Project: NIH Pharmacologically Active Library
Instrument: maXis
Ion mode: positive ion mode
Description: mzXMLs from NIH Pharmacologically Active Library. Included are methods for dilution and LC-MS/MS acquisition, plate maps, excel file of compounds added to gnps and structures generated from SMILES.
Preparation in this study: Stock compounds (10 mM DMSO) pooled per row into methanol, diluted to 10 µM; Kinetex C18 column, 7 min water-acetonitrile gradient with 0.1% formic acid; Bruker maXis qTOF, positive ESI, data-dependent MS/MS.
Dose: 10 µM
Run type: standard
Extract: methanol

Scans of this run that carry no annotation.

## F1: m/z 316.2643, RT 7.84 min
[316.260,1000]
[300.230,444]
[260.058,433]
[301.235,232]
[231.159,201]
[272.055,182]
[286.216,169]
[135.081,162]
[129.004,134]
[154.015,132]
[163.110,128]
[90.035,123]
[278.196,115]
[204.837,113]
[210.124,113]
[230.158,113]
[119.085,110]
[188.107,110]

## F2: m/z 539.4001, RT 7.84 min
[537.309,1000]
[537.392,538]
[259.235,30]
[497.271,25]
[350.146,24]
[385.847,24]
[169.885,23]
[465.269,23]
[142.152,23]
[537.106,23]
[369.209,22]
[133.068,22]
[483.405,22]
[195.027,22]
[370.209,22]
[406.759,22]
[536.338,22]
[111.115,21]

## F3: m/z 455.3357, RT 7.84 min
[455.338,1000]
[334.964,382]
[137.140,350]
[357.025,344]
[190.018,325]
[325.155,325]
[204.034,312]
[128.103,299]
[273.117,299]
[369.234,299]
[173.133,293]
[186.095,293]
[102.133,287]
[132.080,287]
[404.026,287]
[453.419,287]
[184.883,280]
[194.924,274]

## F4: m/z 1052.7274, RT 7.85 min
[537.391,1000]
[537.310,860]
[538.392,461]
[538.313,362]
[539.389,218]
[539.314,79]
[356.097,40]
[476.876,40]
[355.076,39]
[484.211,38]
[462.106,36]
[538.504,35]
[563.036,34]
[266.958,32]
[414.997,31]
[536.160,31]
[597.306,30]
[299.056,30]

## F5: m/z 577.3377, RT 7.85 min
[537.308,1000]
[575.362,892]
[538.306,820]
[240.957,622]
[302.248,549]
[280.288,522]
[182.216,514]
[103.049,478]
[371.245,478]
[316.255,469]
[182.956,450]
[292.092,450]
[224.946,441]
[488.200,441]
[577.333,414]
[129.985,406]
[241.962,406]
[409.148,406]

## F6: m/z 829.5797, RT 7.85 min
[756.491,1000]
[316.257,851]
[755.486,755]
[537.396,638]
[243.134,627]
[321.159,575]
[180.111,553]
[812.561,542]
[511.395,532]
[296.288,500]
[446.507,489]
[643.321,489]
[175.058,479]
[774.607,479]
[511.355,458]
[519.248,458]
[659.378,458]
[275.117,447]

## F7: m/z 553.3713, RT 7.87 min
[551.345,1000]
[457.202,906]
[550.631,753]
[370.217,683]
[297.258,612]
[181.122,577]
[121.103,565]
[268.003,482]
[551.430,482]
[292.034,459]
[374.361,459]
[385.257,459]
[551.636,447]
[174.129,435]
[313.162,423]
[349.290,412]
[443.370,400]
[513.274,400]

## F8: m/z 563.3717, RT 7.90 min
[563.370,1000]
[561.401,599]
[560.406,321]
[533.858,241]
[169.043,221]
[281.198,221]
[380.152,217]
[489.256,209]
[291.120,205]
[82.988,201]
[357.326,201]
[179.092,197]
[462.375,197]
[521.359,197]
[326.229,189]
[448.254,189]
[507.384,189]
[561.349,189]

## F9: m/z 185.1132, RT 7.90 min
[155.059,1000]
[170.083,684]
[171.099,513]
[169.069,460]
[157.069,441]
[100.956,329]
[142.062,322]
[129.056,296]
[158.097,290]
[126.970,283]
[153.049,270]
[168.063,270]
[103.051,263]
[128.045,250]
[114.956,243]
[116.053,224]
[119.046,224]
[156.078,224]

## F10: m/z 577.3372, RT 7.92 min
[240.956,1000]
[242.958,956]
[409.144,864]
[577.341,493]
[168.936,368]
[241.960,353]
[410.160,334]
[411.147,257]
[575.533,246]
[146.056,232]
[574.604,217]
[540.344,210]
[109.102,198]
[123.113,198]
[497.289,198]
[214.232,195]
[259.245,191]
[188.148,184]

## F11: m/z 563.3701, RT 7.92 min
[563.375,1000]
[236.134,408]
[561.391,402]
[395.213,349]
[116.085,343]
[163.118,320]
[197.080,314]
[332.849,308]
[560.421,308]
[114.063,302]
[281.302,296]
[392.235,290]
[523.396,290]
[497.768,284]
[179.068,278]
[560.507,278]
[464.900,272]
[110.052,266]

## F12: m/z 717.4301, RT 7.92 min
[497.272,1000]
[498.278,424]
[715.447,339]
[662.367,234]
[334.876,197]
[60.015,193]
[713.954,190]
[441.196,186]
[713.525,186]
[471.420,180]
[575.932,180]
[150.919,176]
[441.290,176]
[498.316,176]
[499.282,176]
[497.382,173]
[199.095,169]
[371.306,169]

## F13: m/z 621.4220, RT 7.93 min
[242.956,1000]
[240.958,501]
[579.329,408]
[621.424,370]
[409.148,331]
[241.959,270]
[411.144,226]
[577.325,189]
[222.947,182]
[170.933,180]
[578.339,168]
[580.331,140]
[168.940,139]
[619.400,125]
[618.453,119]
[186.946,90]
[412.144,86]
[188.945,85]

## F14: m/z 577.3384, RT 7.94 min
[240.961,1000]
[409.150,450]
[242.953,402]
[168.941,340]
[241.961,314]
[243.958,225]
[170.938,222]
[410.143,195]
[224.948,189]
[575.393,175]
[375.255,172]
[163.153,169]
[158.995,166]
[348.375,166]
[411.145,163]
[152.921,157]
[575.376,154]
[196.948,151]

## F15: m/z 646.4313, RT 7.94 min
[646.434,1000]
[474.283,604]
[223.100,485]
[280.155,446]
[414.255,289]
[590.411,289]
[392.215,242]
[586.400,238]
[194.893,223]
[587.420,223]
[166.085,215]
[225.126,215]
[229.184,215]
[538.398,215]
[198.133,204]
[234.141,204]
[591.318,200]
[133.098,196]

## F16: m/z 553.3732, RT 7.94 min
[550.626,1000]
[551.359,441]
[190.119,413]
[497.275,380]
[298.351,362]
[313.173,357]
[551.622,347]
[551.417,319]
[147.095,291]
[133.084,249]
[283.191,249]
[553.372,235]
[204.194,230]
[235.116,230]
[269.073,230]
[478.355,230]
[115.963,225]
[550.321,225]

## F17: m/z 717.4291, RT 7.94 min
[497.274,1000]
[498.276,606]
[717.437,251]
[363.166,158]
[441.210,140]
[610.384,124]
[203.131,118]
[268.857,118]
[214.156,115]
[583.378,115]
[151.113,113]
[311.288,109]
[538.407,109]
[608.345,106]
[193.155,104]
[189.157,102]
[385.038,100]
[423.982,100]

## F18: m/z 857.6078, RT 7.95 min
[755.492,1000]
[756.499,742]
[329.111,512]
[537.391,502]
[232.995,469]
[331.103,366]
[855.600,352]
[230.997,347]
[757.514,333]
[758.521,319]
[743.500,314]
[857.612,296]
[686.369,286]
[756.599,277]
[289.078,272]
[170.054,258]
[144.940,249]
[419.147,249]

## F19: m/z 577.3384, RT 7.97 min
[240.956,1000]
[409.145,387]
[242.956,332]
[577.341,239]
[170.935,212]
[241.962,212]
[222.950,181]
[223.953,174]
[168.934,167]
[575.413,160]
[574.482,155]
[411.142,146]
[336.698,134]
[171.940,122]
[479.239,115]
[410.153,107]
[536.410,107]
[188.945,105]

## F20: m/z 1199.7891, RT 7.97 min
[537.389,1000]
[1199.782,560]
[538.397,360]
[685.433,200]
[539.397,181]
[686.438,125]
[1197.760,96]
[541.390,80]
[619.285,70]
[687.416,66]
[921.603,63]
[922.606,60]
[540.398,57]
[127.950,56]
[731.412,51]
[205.113,47]
[845.961,46]
[669.866,44]

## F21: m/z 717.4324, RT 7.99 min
[497.277,1000]
[498.277,506]
[441.220,225]
[475.812,169]
[326.963,160]
[538.379,160]
[686.765,157]
[713.450,155]
[661.361,152]
[58.040,149]
[166.080,146]
[467.306,146]
[257.233,143]
[222.152,141]
[207.099,138]
[254.832,138]
[352.896,138]
[409.505,138]

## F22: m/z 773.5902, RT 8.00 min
[219.175,1000]
[773.581,675]
[600.345,408]
[537.388,303]
[771.478,294]
[121.105,276]
[203.136,254]
[197.123,250]
[163.110,246]
[161.126,237]
[380.401,228]
[422.160,206]
[555.148,206]
[117.070,202]
[190.157,202]
[263.897,202]
[511.357,193]
[125.098,189]

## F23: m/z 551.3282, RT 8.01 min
[551.321,1000]
[391.279,203]
[107.053,192]
[205.190,185]
[474.263,185]
[218.177,174]
[247.154,167]
[484.807,152]
[167.012,149]
[189.157,149]
[242.101,149]
[546.524,149]
[96.026,145]
[304.113,145]
[431.833,145]
[396.186,141]
[527.197,141]
[548.630,138]

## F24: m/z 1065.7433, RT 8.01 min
[551.326,1000]
[552.330,741]
[537.394,635]
[553.338,611]
[551.398,255]
[538.393,233]
[554.344,196]
[554.380,187]
[313.181,156]
[552.409,125]
[199.112,123]
[551.217,123]
[1064.225,119]
[344.135,114]
[551.842,108]
[553.219,108]
[207.116,101]
[345.210,101]

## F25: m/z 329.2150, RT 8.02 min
[180.947,1000]
[182.937,704]
[240.265,704]
[144.943,592]
[227.062,510]
[82.925,500]
[212.015,479]
[326.237,469]
[91.054,449]
[162.936,449]
[269.220,449]
[323.167,449]
[211.117,439]
[120.923,429]
[201.133,429]
[221.005,429]
[253.889,429]
[288.228,429]

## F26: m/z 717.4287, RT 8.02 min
[497.276,1000]
[498.278,456]
[661.362,428]
[537.382,381]
[137.098,284]
[227.140,260]
[253.163,260]
[496.712,260]
[714.445,251]
[220.860,246]
[436.129,242]
[713.078,242]
[151.088,237]
[713.487,237]
[717.423,237]
[219.169,233]
[304.898,233]
[675.390,233]

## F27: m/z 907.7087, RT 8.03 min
[537.393,1000]
[538.394,368]
[393.294,148]
[539.391,87]
[394.293,37]

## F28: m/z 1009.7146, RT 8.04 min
[537.393,1000]
[495.298,405]
[538.397,331]
[496.303,122]
[539.398,102]
[497.300,33]

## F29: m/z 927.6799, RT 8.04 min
[537.392,1000]
[538.395,346]
[539.392,103]
[413.264,85]
[540.391,50]
[301.139,22]

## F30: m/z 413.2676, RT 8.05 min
[189.015,1000]
[301.141,964]
[171.007,911]
[411.312,893]
[120.078,875]
[290.207,858]
[121.096,839]
[203.165,804]
[56.993,786]
[191.177,786]
[259.033,786]
[297.190,786]
[366.165,786]
[312.356,768]
[209.103,732]
[303.147,732]
[302.138,715]
[216.109,696]
